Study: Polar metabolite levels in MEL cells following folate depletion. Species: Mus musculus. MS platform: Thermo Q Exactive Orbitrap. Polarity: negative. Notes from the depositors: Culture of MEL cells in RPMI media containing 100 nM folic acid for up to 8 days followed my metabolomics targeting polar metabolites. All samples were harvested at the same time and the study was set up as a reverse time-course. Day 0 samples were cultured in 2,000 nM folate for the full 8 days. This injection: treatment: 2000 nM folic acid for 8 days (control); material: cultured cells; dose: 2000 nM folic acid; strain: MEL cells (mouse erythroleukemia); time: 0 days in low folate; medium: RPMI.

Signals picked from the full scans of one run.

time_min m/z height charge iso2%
6.82 128.971 2.9e4 - -
6.82 89.029 2.8e4 - -
6.82 216.831 2.8e4 - -
6.82 143.035 2.6e4 - -
6.82 172.143 2.6e4 - -
6.82 105.955 2.3e4 - -
6.85 150.043 2.2e5 - -
6.85 116.929 1.2e5 - -
6.85 156.006 4.4e4 - -
6.85 146.025 4.0e4 - -
6.85 173.119 3.8e4 - -
6.85 221.083 3.4e4 - -
6.85 238.128 3.1e4 - -
6.85 236.106 3.0e4 - -
6.87 254.221 3.6e4 - -
6.87 191.032 2.5e4 - -
6.87 250.146 2.4e4 - -
6.90 137.004 4.4e4 - -
6.90 113.000 4.3e4 - -
6.90 251.042 3.3e4 - -
6.90 164.979 3.1e4 - -
6.90 86.025 2.9e4 - -
6.90 129.070 2.9e4 - -
6.92 159.015 1.5e5 - -
6.92 145.051 4.6e4 - -
6.92 134.048 4.3e4 - -
6.92 83.025 3.3e4 - -
6.92 100.988 2.5e4 - -
6.92 418.131 2.3e4 - -
6.95 243.063 8.6e4 - -
6.95 170.997 2.9e4 - -
6.95 211.135 2.5e4 - -
6.97 272.027 8.0e4 - -
6.97 179.015 5.8e4 - -
6.97 310.971 3.9e4 - -
6.97 112.041 3.0e4 - -
6.97 156.943 2.8e4 - -
6.97 199.135 2.6e4 - -
6.99 132.982 5.4e5 - -
6.99 254.002 8.2e4 - -
6.99 113.025 4.2e4 - -
6.99 417.573 4.1e4 - -
6.99 451.012 4.1e4 - -
7.02 99.007 3.0e5 - -
7.02 203.024 6.4e4 - -
7.02 127.004 5.9e4 - -
7.02 331.000 5.5e4 - -
7.02 143.992 2.9e4 - -
7.06 132.868 1.3e5 - -
7.06 233.078 8.5e4 - -
7.06 143.047 5.9e4 - -
7.06 153.031 3.3e4 - -
7.06 372.027 2.8e4 - -
7.10 132.982 5.7e5 - -
7.10 116.072 4.3e5 - -
7.10 149.945 1.0e5 - -
7.10 134.866 6.3e4 - -
7.10 156.067 5.0e4 - -
7.10 137.025 4.9e4 - -
7.10 242.967 4.4e4 - -
7.10 274.021 4.0e4 - -
7.10 240.965 3.0e4 - -
7.10 242.221 2.6e4 - -
7.13 100.004 5.4e5 - -
7.13 201.026 4.6e5 - -
7.13 217.084 4.0e5 1 -
7.13 135.971 3.7e5 - -
7.13 125.901 2.6e5 - -
7.13 156.991 1.3e5 - -
7.13 254.029 7.2e4 - -
7.13 240.970 7.0e4 - -
7.13 227.093 6.5e4 - -
7.13 221.025 6.1e4 - -
7.13 234.977 3.4e4 - -
7.17 292.032 5.2e5 1 -
7.17 279.063 2.8e5 - -
7.17 319.079 2.3e5 - -
7.17 103.957 7.3e4 - -
7.17 201.114 5.9e4 - -
7.17 322.115 5.5e4 - -
7.17 238.878 4.7e4 - -
7.17 169.088 4.3e4 - -
7.17 640.284 4.0e4 - -
7.17 226.004 3.3e4 - -
7.17 160.062 3.2e4 - -
7.21 187.073 3.4e5 - -
7.21 116.036 3.1e5 - -
7.21 150.018 2.7e5 - -
7.21 134.050 2.1e5 - -
7.21 147.947 2.0e5 - -
7.21 74.025 1.1e5 - -
7.21 213.013 9.4e4 - -
7.21 103.040 7.8e4 - -
7.21 203.104 7.4e4 - -
7.21 210.039 7.0e4 - -
7.21 120.039 6.9e4 - -
7.21 114.981 5.8e4 - -
7.21 342.046 5.1e4 - -
7.21 280.044 4.6e4 - -
7.21 112.041 4.0e4 - -
7.25 309.074 4.9e5 - -
7.25 203.020 4.9e5 - -
7.25 253.032 4.6e5 1 -
7.25 111.020 4.0e5 - -
7.25 347.038 3.9e5 - -
7.25 171.067 2.4e5 - -
7.25 270.102 2.2e5 - -
7.25 384.063 1.4e5 - -
7.25 247.047 1.4e5 - -
7.25 137.036 1.3e5 - -
7.25 187.025 1.1e5 - -
7.25 176.003 1.0e5 - -
7.25 140.987 1.0e5 - -
7.25 259.130 9.4e4 - -
7.25 189.041 9.2e4 - -
7.25 121.083 8.9e4 - -
7.25 216.831 8.6e4 - -
7.25 175.062 8.3e4 - -
7.25 368.031 7.4e4 - -
7.25 271.043 7.2e4 - -
7.25 126.020 7.0e4 - -
7.25 189.078 6.6e4 - -
7.25 367.054 6.4e4 - -
7.25 291.037 5.8e4 - -
7.25 300.018 5.5e4 - -
7.25 254.152 2.8e4 - -
7.29 349.054 5.7e5 - -
7.29 75.009 5.5e5 - -
7.29 113.036 4.0e5 - -
7.29 116.983 2.8e5 - -
7.29 136.041 2.7e5 - -
7.29 214.833 1.7e5 - -
7.29 212.835 1.4e5 - -
7.29 146.966 1.3e5 - -
7.29 124.992 1.2e5 - -
7.29 219.015 1.2e5 - -
7.29 154.943 9.2e4 - -
7.29 280.069 9.0e4 - -
7.29 275.998 8.0e4 - -
7.29 183.987 7.3e4 - -
7.29 137.004 6.0e4 - -
7.29 124.041 4.8e4 - -
7.29 117.056 4.0e4 - -
7.29 163.909 4.0e4 - -
7.29 258.183 3.5e4 - -
7.29 203.835 3.4e4 - -
7.33 102.020 5.9e5 - -
7.33 135.945 3.6e5 - -
7.33 116.935 1.7e5 - -
7.33 130.932 1.6e5 - -
7.33 223.799 6.9e4 - -
7.33 234.044 5.3e4 - -
7.33 389.018 4.9e4 - -
7.33 290.946 3.5e4 - -
7.33 228.206 3.1e4 - -
7.36 125.900 2.6e5 - -
7.36 238.095 1.1e5 - -
7.36 410.565 9.3e4 - -
7.36 155.047 7.5e4 - -
7.36 196.867 6.8e4 - -
7.36 240.111 6.7e4 - -
7.36 408.048 6.5e4 - -
7.36 145.051 5.6e4 - -
7.36 363.039 5.2e4 - -
7.36 185.155 4.8e4 - -
7.36 199.062 4.2e4 - -
7.36 207.015 3.2e4 - -
7.36 194.069 3.1e4 - -
7.40 187.098 2.9e5 - -
7.40 373.023 2.7e5 - -
7.40 297.154 1.4e5 - -
7.40 129.025 1.4e5 - -
7.40 127.898 1.3e5 - -
7.40 164.058 1.1e5 - -
7.40 312.173 9.4e4 - -
7.40 290.100 8.9e4 - -
7.40 369.009 7.9e4 - -
7.40 114.015 7.3e4 - -
7.40 114.023 6.1e4 - -
7.40 221.155 6.1e4 - -
7.40 236.106 5.7e4 - -
7.40 122.025 5.6e4 - -
7.40 221.801 5.5e4 - -
7.40 366.052 5.3e4 - -
7.40 325.069 5.1e4 - -
7.40 216.020 4.9e4 - -
7.40 190.932 4.8e4 - -
7.40 140.072 4.6e4 - -
7.40 225.796 4.6e4 - -
7.40 211.098 4.6e4 - -
7.40 340.204 4.3e4 - -
7.40 295.996 4.2e4 - -
7.40 129.068 3.2e4 - -
7.40 170.083 2.6e4 - -
7.44 114.937 3.7e5 - -
7.44 194.992 2.9e5 - -
7.44 213.002 1.7e5 - -
7.44 191.029 1.5e5 - -
7.44 217.017 1.4e5 - -
7.44 115.053 1.2e5 - -
7.44 256.992 9.9e4 - -
7.44 423.060 9.6e4 - -
7.44 194.869 8.0e4 - -
7.44 372.027 7.1e4 - -
7.44 185.083 6.6e4 - -
7.44 173.083 5.9e4 - -
7.44 261.006 5.8e4 - -
7.44 175.014 4.9e4 - -
7.44 353.038 4.7e4 - -
7.44 128.971 4.3e4 - -
7.44 429.153 4.3e4 - -
7.44 293.035 3.4e4 - -
7.48 325.185 4.4e5 - -
7.48 390.038 4.3e5 - -
7.48 125.900 3.0e5 - -
7.48 293.998 1.9e5 - -
7.48 281.016 1.5e5 - -
7.48 126.905 1.1e5 - -
7.48 230.079 1.0e5 - -
7.48 392.049 1.0e5 - -
7.48 156.944 8.5e4 - -
7.48 387.020 8.0e4 - -
7.48 114.097 7.0e4 - -
7.48 318.933 6.1e4 - -
7.48 136.034 5.6e4 - -
7.48 455.099 5.4e4 - -
7.48 221.083 5.3e4 - -
7.48 129.069 5.1e4 - -
7.48 274.021 4.9e4 - -
7.48 159.067 4.8e4 - -
7.48 109.041 4.5e4 - -
7.48 279.234 4.1e4 - -
7.48 203.835 4.0e4 - -
7.52 784.157 3.8e5 1 11
7.52 390.050 3.3e5 - -
7.52 392.038 2.5e5 - -
7.52 114.061 1.2e5 - -
7.52 389.054 1.0e5 - -
7.52 371.976 8.9e4 - -
7.52 405.030 6.8e4 - -
7.52 158.083 6.1e4 - -
7.52 91.022 5.3e4 - -
7.52 134.047 5.3e4 - -
7.52 113.996 5.0e4 - -
7.52 190.950 4.7e4 - -
7.52 187.109 4.5e4 - -
7.52 376.120 4.3e4 - -
7.52 185.119 4.2e4 - -
7.52 187.062 4.1e4 - -
7.52 277.182 3.4e4 - -
7.52 74.994 2.6e4 - -
7.55 391.573 2.6e5 2 -
7.55 385.053 1.3e5 - -
7.55 137.987 7.2e4 - -
7.55 94.984 5.8e4 - -
7.55 127.077 5.7e4 - -
7.55 132.930 5.4e4 - -
7.55 168.051 5.4e4 - -
7.55 227.093 4.9e4 - -
7.55 191.091 4.0e4 - -
7.55 127.015 2.8e4 - -
7.59 101.025 5.4e5 - -
7.59 96.978 2.6e5 - -
7.59 156.943 1.2e5 - -
7.59 151.002 7.4e4 - -
7.59 232.925 6.0e4 - -
7.59 131.018 4.7e4 - -
7.59 244.047 4.4e4 - -
7.59 205.160 3.9e4 - -
7.59 132.031 3.4e4 - -
7.59 365.056 3.3e4 - -
7.63 372.972 2.5e5 - -
7.63 125.900 2.4e5 - -
7.63 336.328 1.2e5 - -
7.63 215.013 8.7e4 - -
7.63 130.051 5.6e4 - -
7.63 173.082 4.7e4 - -
7.63 163.113 4.4e4 - -
7.63 249.150 3.8e4 - -
7.63 163.041 3.7e4 - -
7.63 166.044 3.7e4 - -
7.63 389.987 3.6e4 - -
7.63 192.040 3.2e4 - -
7.63 100.988 3.0e4 - -
7.67 135.945 5.0e5 - -
7.67 95.980 4.4e5 - -
7.67 76.970 4.1e5 - -
7.67 212.076 3.8e5 - -
7.67 202.049 3.7e5 - -
7.67 186.087 3.5e5 - -
7.67 189.091 3.0e5 - -
7.67 152.981 2.4e5 - -
7.67 162.041 1.2e5 - -
7.67 284.268 7.1e4 - -
7.67 157.051 5.8e4 - -
7.67 166.997 5.4e4 - -
7.67 117.056 5.2e4 - -
7.67 144.067 4.8e4 - -
7.67 400.075 4.7e4 - -
7.67 369.009 4.5e4 - -
7.67 113.025 3.1e4 - -
7.71 219.176 1.4e5 - -
7.71 107.934 1.1e5 - -
7.71 86.033 6.0e4 - -
7.71 120.067 5.4e4 - -
7.71 179.036 5.1e4 - -
7.71 118.999 5.1e4 - -
7.71 269.213 4.7e4 - -
7.71 112.004 4.7e4 - -
7.71 354.085 3.9e4 - -
7.71 293.035 3.5e4 - -
7.71 112.041 3.5e4 - -
7.71 80.012 3.3e4 - -
7.71 143.035 2.7e4 - -
7.74 420.146 4.7e5 1 -
7.74 204.088 3.8e5 - -
7.74 137.941 2.1e5 - -
7.74 131.035 8.2e4 - -
7.74 218.023 5.3e4 - -
7.78 261.062 2.2e5 - -
7.78 305.033 9.0e4 - -
7.78 154.948 7.4e4 - -
7.78 221.155 5.6e4 - -
7.78 135.046 5.5e4 - -
7.78 173.958 5.2e4 - -
7.78 433.196 4.1e4 - -
7.78 296.027 4.1e4 - -
7.78 146.025 4.0e4 - -
7.78 337.332 3.4e4 - -
7.78 487.022 3.0e4 - -
7.82 362.104 8.5e4 - -
7.82 257.968 4.3e4 - -
7.82 187.062 3.7e4 - -
7.82 238.128 3.5e4 - -
7.82 129.069 3.5e4 - -
7.82 205.092 3.5e4 - -
7.82 349.032 3.2e4 - -
7.82 254.222 3.1e4 - -
7.82 323.023 3.0e4 - -
7.82 231.013 2.9e4 - -
7.82 184.062 2.6e4 - -
7.86 116.960 2.8e5 - -
7.86 144.976 2.7e5 - -
7.86 125.900 2.7e5 - -
7.86 297.048 8.6e4 - -
7.86 259.131 7.2e4 - -
7.86 412.111 6.3e4 - -
7.86 134.047 5.3e4 - -
7.86 221.801 4.6e4 - -
7.86 160.026 4.4e4 - -
7.86 242.177 4.3e4 - -
7.86 363.022 4.0e4 - -
7.86 252.995 3.4e4 - -
7.86 199.062 3.3e4 - -
7.86 128.980 2.9e4 - -
7.86 162.013 2.8e4 - -
7.90 105.936 2.3e5 - -
7.90 170.997 1.2e5 - -
7.90 182.965 1.1e5 - -
7.90 402.062 1.0e5 - -
7.90 138.942 6.1e4 - -
7.90 167.058 5.7e4 - -
7.90 203.835 4.6e4 - -
7.90 147.036 4.5e4 - -
7.90 225.796 4.3e4 - -
7.90 393.536 3.9e4 - -
7.90 149.046 3.7e4 - -
7.90 129.068 3.4e4 - -
7.90 363.039 3.3e4 - -
7.94 381.544 1.4e5 - -
7.94 313.005 1.2e5 - -
7.94 222.045 1.0e5 - -
7.94 145.051 7.0e4 - -
7.94 72.970 6.1e4 - -
7.94 156.067 5.8e4 - -
7.94 423.042 4.7e4 - -
7.94 122.025 4.5e4 - -
7.94 127.077 4.2e4 - -
7.94 93.035 3.9e4 - -
7.94 191.108 3.9e4 - -
7.94 419.070 3.8e4 - -
7.94 137.025 3.4e4 - -
7.94 189.041 2.9e4 - -
7.94 168.955 2.7e4 - -
7.94 89.793 2.7e4 - -
7.97 248.701 1.7e5 - -
7.97 344.037 1.3e5 - -
7.97 129.025 8.6e4 - -
7.97 215.013 7.1e4 - -
7.97 414.542 6.6e4 - -
7.97 140.979 5.6e4 - -
7.97 166.958 5.4e4 - -
7.97 140.072 3.7e4 - -
7.97 154.015 3.6e4 - -
7.97 86.025 3.3e4 - -
8.01 152.981 2.7e5 - -
8.01 425.059 1.7e5 - -
8.01 259.005 1.3e5 - -
8.01 134.047 6.3e4 - -
8.01 245.044 6.1e4 - -
